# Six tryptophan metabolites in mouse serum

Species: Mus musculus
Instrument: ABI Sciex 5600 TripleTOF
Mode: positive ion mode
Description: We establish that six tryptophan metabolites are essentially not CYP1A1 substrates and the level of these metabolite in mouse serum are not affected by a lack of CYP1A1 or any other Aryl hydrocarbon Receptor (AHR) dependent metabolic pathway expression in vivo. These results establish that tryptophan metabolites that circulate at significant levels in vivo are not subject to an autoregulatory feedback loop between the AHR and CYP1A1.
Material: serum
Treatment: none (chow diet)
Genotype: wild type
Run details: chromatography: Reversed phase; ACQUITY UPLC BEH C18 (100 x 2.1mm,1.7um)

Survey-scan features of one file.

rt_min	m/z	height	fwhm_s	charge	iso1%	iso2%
0.87	110.0083	7.4e3	10	-	-	-
0.95	226.9518	3.4e4	13	-	-	-
0.95	158.9639	9.0e3	10	-	-	-
1.04	219.0266	1.3e4	8	-	-	-
1.04	140.0677	7.4e3	13	-	-	-
1.08	203.0526	1.8e5	10	1	14	3
1.08	383.1163	1.1e5	10	1	15	-
1.08	132.0763	1.4e4	8	-	-	-
1.08	162.1123	1.4e4	8	-	-	-
1.08	365.1052	6.3e3	8	-	-	-
1.12	689.2081	4.6e3	10	1	46	-
1.21	679.1069	1.2e4	10	-	-	-
1.21	118.0858	1.0e4	18	1	10	-
1.21	72.0805	5.5e3	13	-	-	-
1.25	204.1232	1.0e5	13	-	-	-
1.25	79.0209	4.5e4	10	1	6	-
1.25	137.0456	1.9e4	8	1	7	-
1.25	215.0162	1.1e4	13	1	10	-
1.25	63.9973	8.9e3	8	-	-	-
1.25	159.0271	5.1e3	8	-	-	-
1.25	236.9977	4.1e3	8	-	-	-
1.25	280.1392	2.8e3	8	-	-	-
1.30	267.0587	1.2e4	13	1	14	-
1.30	113.0342	4.1e3	10	-	-	-
1.34	130.0496	5.2e3	10	-	-	-
1.38	333.0870	5.1e4	8	1	16	7
1.38	355.0691	1.3e4	10	1	15	9
1.38	377.0501	3.8e3	8	-	-	-
1.43	383.1167	3.8e3	16	-	-	-
1.56	233.9823	3.2e3	18	-	-	-
1.64	133.0313	4.3e3	13	-	-	-
1.64	123.0546	4.2e3	39	1	7	-
1.64	335.9777	4.1e3	13	1	22	-
1.69	307.0838	1.9e5	8	2	40	-
1.69	613.1591	1.7e5	8	1	39	16
1.69	153.0407	2.4e4	8	-	-	-
1.69	484.1161	1.3e4	8	-	-	-
1.69	150.0579	8.8e3	13	-	-	-
1.69	278.5727	7.5e3	18	-	-	-
1.69	556.1386	6.5e3	8	-	-	-
1.69	248.1485	3.7e3	21	-	-	-
1.73	182.0813	8.6e4	10	1	11	-
1.73	165.0545	3.7e4	10	-	-	-
1.73	136.0754	2.8e4	13	-	-	-
1.73	635.1408	1.2e4	8	-	-	-
1.73	267.0588	1.0e4	10	-	-	-
1.73	355.0703	8.7e3	10	-	-	-
1.73	147.0438	5.7e3	10	-	-	-
1.73	344.1341	5.1e3	10	-	-	-
1.73	666.0718	4.5e3	10	-	-	-
1.73	130.0493	3.6e3	10	-	-	-
1.73	113.0344	3.3e3	10	-	-	-
1.73	312.1126	3.0e3	13	-	-	-
1.77	333.0870	9.7e4	8	1	17	7
1.77	101.0232	5.2e3	10	-	-	-
1.77	229.1548	4.2e3	13	-	-	-
1.81	407.9992	2.1e4	8	1	19	-
1.81	322.1074	5.3e3	13	-	-	-
1.86	137.0457	1.7e4	10	-	-	-
1.86	291.1043	1.0e4	10	1	13	-
1.90	559.1511	3.8e4	10	1	25	-
1.90	291.0713	1.8e4	10	1	16	-
1.90	269.0888	7.1e3	10	1	14	-
1.94	386.1132	9.7e3	13	1	19	-
1.94	262.0142	3.5e3	8	-	-	-
1.99	86.0963	2.1e4	21	1	7	-
1.99	153.0657	3.2e3	10	-	-	-
2.07	160.0762	9.1e4	10	1	13	-
2.07	132.1019	6.4e4	21	1	9	1
2.07	177.1022	9.7e3	10	-	-	-
2.12	128.0703	2.8e3	10	-	-	-
2.12	155.0819	2.8e3	10	-	-	-
2.20	218.1391	2.3e4	13	1	12	3
2.33	371.1015	3.8e3	31	1	41	28
2.42	294.1552	1.1e4	10	1	15	-
2.42	276.1444	6.5e3	10	1	17	-
2.42	285.0833	5.3e3	10	1	14	-
2.42	153.0405	5.1e3	10	-	-	-
2.46	469.1058	3.9e3	10	-	-	-
2.51	262.1656	9.5e3	8	-	-	-
2.59	359.1025	1.3e4	8	1	16	-
2.64	367.1501	2.8e3	8	-	-	-
2.68	245.1498	4.3e3	10	1	11	-
2.85	167.0896	2.2e4	8	-	-	-
2.85	121.0825	1.7e4	8	-	-	-
2.85	188.0678	4.4e3	10	-	-	-
2.89	166.0858	8.8e4	8	-	-	-
2.89	120.0801	7.4e4	8	-	-	-
2.94	328.1390	6.7e3	8	-	-	-
2.98	297.1443	8.6e3	10	-	-	-
3.07	262.0861	1.2e4	13	-	-	-
3.07	334.1335	1.0e4	8	-	-	-
3.11	225.0731	7.0e3	10	-	-	-
3.20	217.1047	3.3e3	8	1	10	-
3.28	319.1370	5.4e3	16	-	-	-
3.46	232.1546	7.5e4	8	1	17	2
3.58	189.0737	5.0e4	8	-	-	-
3.58	146.0597	1.1e4	8	-	-	-
3.58	159.0912	9.9e3	8	-	-	-
3.58	227.0791	7.4e3	8	-	-	-
3.58	144.0804	6.3e3	8	-	-	-
3.58	118.0647	5.1e3	8	-	-	-
3.58	132.0801	4.6e3	8	-	-	-
3.63	188.0700	1.5e5	8	-	-	-
3.63	205.0968	1.0e5	8	1	25	2
3.93	261.1315	7.3e3	13	-	-	-
3.93	239.0889	4.6e3	10	-	-	-
4.10	195.0811	8.8e3	8	1	12	2
4.15	169.0860	1.9e4	8	1	10	-
4.15	123.0799	1.0e4	8	1	8	-
4.15	187.0965	5.4e3	13	-	-	-
4.23	195.0629	1.4e4	8	-	-	-
4.23	137.0593	2.9e3	13	-	-	-
4.28	213.0734	1.2e4	10	1	12	-
4.28	173.0809	6.1e3	10	-	-	-
4.45	305.1574	6.5e3	8	-	-	-
4.58	338.0878	8.9e3	8	1	17	-
4.58	321.1660	3.0e3	13	1	18	-
4.71	180.0655	8.2e3	16	-	-	-
4.71	275.1469	5.0e3	10	-	-	-
4.79	246.1701	1.4e4	8	1	14	1
4.79	211.0937	4.8e3	10	-	-	-
4.84	217.1064	3.4e3	10	-	-	-
5.01	377.1451	2.8e3	13	-	-	-
5.05	209.0783	1.9e4	8	1	10	-
5.05	169.0856	3.7e3	10	-	-	-
5.05	232.1546	3.1e3	8	-	-	-
5.14	227.0892	2.9e4	8	1	15	-
5.14	187.0968	2.0e4	8	1	10	-
5.22	319.1736	5.5e3	8	-	-	-
5.22	241.1047	3.3e3	8	-	-	-
5.31	227.0894	1.8e4	8	-	-	-
5.31	321.1662	1.2e4	10	1	24	-
5.31	187.0966	9.3e3	13	-	-	-
5.35	393.2092	2.8e3	8	-	-	-
5.44	209.0783	6.3e4	8	-	-	-
5.44	497.1329	1.1e4	8	-	-	-
5.44	123.0799	7.5e3	8	-	-	-
5.44	169.0851	5.2e3	8	-	-	-
5.44	141.0907	4.5e3	10	-	-	-
5.44	258.0180	3.7e3	10	-	-	-
5.44	151.0752	3.6e3	16	-	-	-
5.48	271.1152	9.9e3	10	-	-	-
5.48	231.1227	6.7e3	13	-	-	-
5.53	289.1624	5.1e3	10	-	-	-
5.57	285.1309	5.5e4	13	1	15	2
5.57	227.1275	1.7e4	10	1	12	-
5.57	245.1384	1.0e4	10	-	-	-
5.57	308.2063	5.1e3	10	-	-	-
5.57	316.0601	4.3e3	10	-	-	-
5.66	821.3685	3.8e5	8	-	-	-
5.66	565.2181	1.7e4	8	1	44	-
5.66	847.3225	9.7e3	8	-	-	-
5.66	560.2295	5.7e3	8	-	-	-
5.66	566.5551	4.1e3	10	-	-	-
5.66	424.9178	3.3e3	8	-	-	-
5.70	820.8664	1.4e5	8	-	-	-
5.70	227.0895	4.6e3	16	-	-	-
5.79	770.8444	1.4e5	10	-	-	-
5.79	770.3432	9.2e4	10	-	-	-
5.83	253.1044	4.2e3	13	-	-	-
5.83	196.0942	4.0e3	8	-	-	-
5.87	271.1150	3.5e3	10	1	12	-
5.92	241.1048	1.2e4	8	-	-	-
5.96	197.0784	1.1e4	8	-	-	-
5.96	157.0858	5.6e3	8	-	-	-
5.96	707.4088	2.8e3	10	1	34	-
6.00	333.1883	4.7e3	13	1	15	-
6.00	255.1202	4.0e3	8	-	-	-
6.00	394.1590	2.8e3	10	-	-	-
6.17	241.1044	3.8e4	8	-	-	-
6.17	201.1117	2.9e4	8	-	-	-
6.17	481.2005	3.8e3	26	-	-	-
6.26	260.1855	1.7e4	10	-	-	-
6.26	208.0961	2.8e3	8	-	-	-
6.35	241.1042	2.8e4	10	-	-	-
6.35	255.1195	7.0e3	16	-	-	-
6.35	197.1166	6.0e3	10	-	-	-
6.39	377.2139	4.9e3	10	1	19	-
6.48	285.1305	7.7e3	8	-	-	-
6.56	241.1039	7.4e4	10	1	16	2
6.56	313.0596	5.8e3	10	-	-	-
6.65	285.1302	6.7e3	10	-	-	-
6.65	334.0845	3.7e3	8	-	-	-
6.74	299.1461	1.2e4	10	1	13	-
6.74	223.0942	8.0e3	10	-	-	-
6.74	259.1536	4.5e3	8	-	-	-
6.74	421.2405	3.2e3	10	1	22	-
6.91	267.1198	3.5e3	10	-	-	-
6.95	441.1151	5.4e3	10	-	-	-
7.04	465.2654	2.8e3	13	-	-	-
7.21	430.1274	9.2e4	8	-	-	-
7.21	125.0953	4.4e4	8	-	-	-
7.21	153.0903	7.8e3	8	-	-	-
7.21	233.0754	7.2e3	8	-	-	-
7.21	135.0799	4.5e3	8	-	-	-
7.25	211.0934	7.0e4	8	-	-	-
7.25	171.1007	6.8e4	8	-	-	-
7.30	267.1204	3.6e3	18	-	-	-
7.34	215.1270	5.9e4	18	-	-	-
7.34	313.1614	5.1e4	8	-	-	-
7.34	273.1689	1.1e4	8	-	-	-
7.34	311.1456	6.2e3	10	-	-	-
7.34	195.0981	5.1e3	16	-	-	-
7.34	271.1527	3.7e3	13	-	-	-
7.43	255.1193	1.1e5	13	1	14	2
7.43	518.1783	2.2e4	10	1	39	-
7.43	233.1374	2.1e4	10	-	-	-
7.43	509.2308	1.6e4	13	1	27	-
7.43	487.2461	7.1e3	13	-	-	-
7.43	327.0750	6.5e3	10	-	-	-
7.43	277.1011	4.2e3	18	-	-	-
7.43	278.1948	4.2e3	13	-	-	-
7.43	269.1351	2.8e3	21	-	-	-
7.47	216.1303	7.6e3	13	-	-	-
7.51	435.2549	3.2e3	16	-	-	-
7.56	313.1614	5.8e4	8	1	22	-
7.56	273.1692	3.2e4	8	-	-	-
7.56	255.1581	7.7e3	16	-	-	-
7.56	336.2370	5.8e3	13	-	-	-
7.60	299.1456	6.9e3	8	1	18	-
7.64	195.0989	5.7e3	13	-	-	-
7.69	977.4906	2.5e4	8	-	-	-
7.69	976.9886	1.3e4	10	-	-	-
7.81	299.1461	5.8e3	10	-	-	-
7.99	299.1460	3.5e3	10	-	-	-
8.03	195.0988	3.0e3	8	-	-	-
8.07	237.1092	8.6e3	8	-	-	-
8.07	267.1198	5.2e3	10	1	19	-
8.07	197.1167	3.9e3	8	-	-	-
8.07	192.0985	3.7e3	8	-	-	-
8.12	283.1513	2.9e3	8	-	-	-
8.16	327.1768	3.8e3	10	-	-	-
8.16	614.8356	3.3e3	8	2	68	-
8.33	139.1111	5.1e3	8	-	-	-
8.46	185.1161	8.7e3	8	-	-	-
8.46	292.2112	6.2e3	21	1	16	-
8.46	225.1094	5.0e3	8	-	-	-
8.51	229.1430	4.7e5	10	1	19	2
8.51	269.1355	4.4e5	10	1	16	3
8.51	546.2112	9.3e4	10	1	42	9
8.51	247.1535	6.1e4	10	1	14	4
8.51	537.2629	5.3e4	10	1	33	6
8.51	549.2183	2.8e4	16	1	19	29
8.51	531.2460	2.6e4	16	1	26	10
8.51	171.1006	2.5e4	10	1	9	-
8.51	515.2780	1.9e4	16	1	38	-
8.51	125.0950	9.8e3	10	1	10	-
8.51	836.3228	8.2e3	16	1	64	-
8.51	528.1993	7.0e3	13	-	-	-
8.51	544.2161	6.9e3	16	1	26	-
8.51	291.1168	6.7e3	18	-	-	-
8.51	211.1317	5.5e3	10	-	-	-
8.51	233.5417	5.4e3	16	-	-	-
8.51	285.1052	5.1e3	10	-	-	-
8.51	273.9011	4.8e3	13	-	-	-
8.51	327.1777	4.0e3	13	-	-	-
8.51	228.4251	3.6e3	16	-	-	-
8.51	331.2089	2.9e3	18	-	-	-
8.51	493.2976	2.8e3	16	-	-	-
8.55	301.0703	4.6e3	18	-	-	-
8.55	318.6509	2.9e3	13	-	-	-
8.63	568.1917	4.2e3	13	1	58	-
8.63	303.0734	3.0e3	18	-	-	-
8.68	300.0649	1.0e4	18	-	-	-
8.68	313.1614	6.3e3	18	-	-	-
8.68	273.1686	3.6e3	18	-	-	-
8.68	341.0919	3.1e3	23	-	-	-
8.76	295.1506	3.1e3	13	1	16	-
8.85	355.1356	3.2e3	13	-	-	-
8.94	54.0083	7.5e3	39	-	-	-
9.07	341.1925	5.7e3	13	-	-	-
9.11	517.3004	3.9e4	10	-	-	-
9.11	281.1350	4.0e3	13	1	15	-
9.28	295.1502	4.3e3	10	1	21	-
9.28	318.2266	3.5e3	10	-	-	-
9.33	516.2968	7.5e4	31	-	-	-
9.33	518.2980	8.3e3	21	1	18	-
9.33	369.1870	3.8e3	10	-	-	-
9.37	480.2761	2.9e5	16	1	39	9
9.37	498.2865	1.4e5	16	1	32	11
9.37	538.2784	9.3e4	18	1	30	10
9.37	462.2652	4.0e4	16	1	32	10
9.37	533.3233	1.0e4	16	1	28	12
9.37	542.7531	8.0e3	16	2	75	-
9.37	560.2596	7.1e3	28	1	37	-
9.37	800.3994	6.1e3	16	2	109	-
9.37	561.3558	5.4e3	10	1	52	-
9.37	554.2445	5.1e3	23	1	49	20
9.37	811.3891	4.9e3	16	2	82	-
9.37	784.9301	4.7e3	16	2	78	-
9.37	792.9110	3.4e3	10	2	59	-
9.37	545.2585	3.3e3	10	1	31	-
9.37	450.2653	3.2e3	10	-	-	-
9.37	307.1255	3.2e3	16	2	35	-
9.37	795.9231	3.2e3	10	2	74	-
9.37	553.7442	3.1e3	18	1	48	-
9.37	535.2678	3.0e3	16	2	91	-
9.37	427.1914	2.9e3	10	-	-	-
9.37	826.8536	2.8e3	10	1	56	48
9.41	569.2081	6.6e3	26	1	57	37
9.45	341.1937	3.5e3	18	-	-	-
9.50	261.1693	4.0e4	8	-	-	-
9.50	369.1514	1.8e4	16	1	22	-
9.50	829.3675	9.2e3	10	1	51	-
9.50	798.4383	6.8e3	10	-	-	-
9.54	283.1513	1.7e5	8	1	16	-
9.54	306.2271	8.9e3	8	1	22	-
9.54	574.2393	5.4e3	26	-	-	-
9.67	243.1588	6.5e4	8	1	15	-
9.67	229.1427	3.2e3	21	-	-	-
9.71	199.1324	3.4e4	8	-	-	-
9.71	312.0848	3.1e3	16	-	-	-
9.76	514.2814	1.4e4	26	1	35	-
9.80	327.1773	1.2e5	18	1	17	2
9.80	287.1849	5.8e4	23	-	-	-
9.80	350.2529	1.2e4	18	-	-	-
9.80	358.1065	2.8e3	10	1	27	-
9.84	225.1093	1.5e4	10	-	-	-
9.84	185.1162	7.5e3	10	-	-	-
9.89	213.1090	1.1e4	13	1	11	-
9.97	464.2809	5.2e3	18	1	39	-
10.02	496.2714	7.6e4	13	1	32	-
10.02	536.2633	1.6e4	13	1	30	-
10.02	211.1321	3.3e3	10	-	-	-
10.02	567.1931	3.0e3	13	1	50	-
10.02	558.2451	2.7e3	21	1	36	-
10.15	930.1647	1.8e4	10	-	-	-
10.15	930.2661	1.5e4	10	-	-	-
10.15	930.3658	1.3e4	10	-	-	-
10.15	930.4667	1.1e4	10	-	-	-
10.15	845.6965	9.7e3	8	-	-	-
10.15	845.7870	8.7e3	10	-	-	-
10.15	845.8789	8.0e3	10	-	-	-
10.15	845.9701	7.1e3	8	-	-	-
10.15	383.1674	7.1e3	8	1	18	-
10.15	930.6663	6.5e3	8	-	-	-
10.15	930.0650	6.2e3	13	2	141	-
10.15	930.7667	4.9e3	8	-	-	-
10.15	846.1511	4.3e3	8	-	-	-
10.15	383.2010	3.4e3	10	-	-	-
10.15	775.3895	3.0e3	8	-	-	-
10.15	846.2439	3.0e3	8	-	-	-
10.23	295.1516	9.1e3	18	1	14	-
10.23	266.1724	8.6e3	8	-	-	-
10.23	226.1797	7.0e3	8	-	-	-
10.45	970.1407	1.3e4	13	3	211	-
10.45	873.6284	6.4e3	8	-	-	-
10.45	873.7295	5.4e3	8	-	-	-
10.45	972.6952	4.5e3	8	3	120	-
10.45	972.5829	3.2e3	10	3	196	-
10.49	970.3614	3.2e4	10	1	5	-
10.49	970.2507	3.1e4	10	1	10	3
10.49	970.5836	2.5e4	10	-	-	-
10.49	970.6964	2.3e4	10	-	-	-
10.49	427.1930	1.8e4	8	-	-	-
10.49	970.9181	1.4e4	10	1	5	45
10.49	971.0315	7.9e3	10	-	-	-
10.49	873.5287	7.4e3	8	-	-	-
10.49	873.4265	6.7e3	8	-	-	-
10.49	873.3275	5.7e3	8	2	74	-
10.49	956.3570	4.5e3	8	-	-	-
10.49	970.0276	3.0e3	16	-	-	-
10.49	873.2274	2.9e3	10	-	-	-
10.49	976.2432	2.7e3	10	1	36	-
10.53	383.1670	1.8e4	10	1	21	-
10.53	387.2003	3.3e3	8	-	-	-
10.53	369.1896	3.0e3	10	-	-	-
10.58	948.2403	9.9e3	10	-	-	-
10.62	297.1659	2.7e5	10	1	15	-
10.62	257.1736	1.7e5	10	-	-	-
10.62	275.1840	1.6e5	10	-	-	-
10.62	320.2420	6.3e3	10	-	-	-
10.62	239.1630	3.1e3	13	-	-	-
10.62	259.1802	2.9e3	8	-	-	-
10.66	968.4693	5.0e4	8	3	90	-
10.66	968.3560	4.5e4	8	3	104	-
10.66	968.2473	2.4e4	8	3	251	-
10.66	968.1341	1.1e4	8	1	73	-
10.66	871.7237	8.5e3	8	-	-	-
10.66	968.0250	6.7e3	16	-	-	-
10.66	986.8041	3.9e3	10	-	-	-
10.66	974.3492	2.8e3	13	3	124	-
10.71	871.9214	7.2e3	8	-	-	-
10.71	971.0230	7.2e3	8	-	-	-
10.71	872.0225	6.6e3	8	-	-	-
10.71	871.6240	6.2e3	8	2	84	-
10.71	971.1353	6.1e3	10	-	-	-
10.71	971.2486	4.6e3	8	-	-	-
10.84	297.1666	1.1e5	10	1	14	2
10.84	257.1740	5.4e4	8	1	14	-
10.88	522.2837	5.6e3	13	1	35	-
10.88	213.1476	5.1e3	8	-	-	-
10.88	328.0962	4.9e3	13	1	26	-
10.92	464.2803	3.0e4	10	1	29	9
10.92	441.2080	1.8e4	10	1	25	-
10.92	341.1926	7.1e3	16	-	-	-
10.92	401.2148	5.1e3	13	-	-	-
10.92	289.1402	3.9e3	10	-	-	-
10.92	383.2049	3.8e3	8	-	-	-
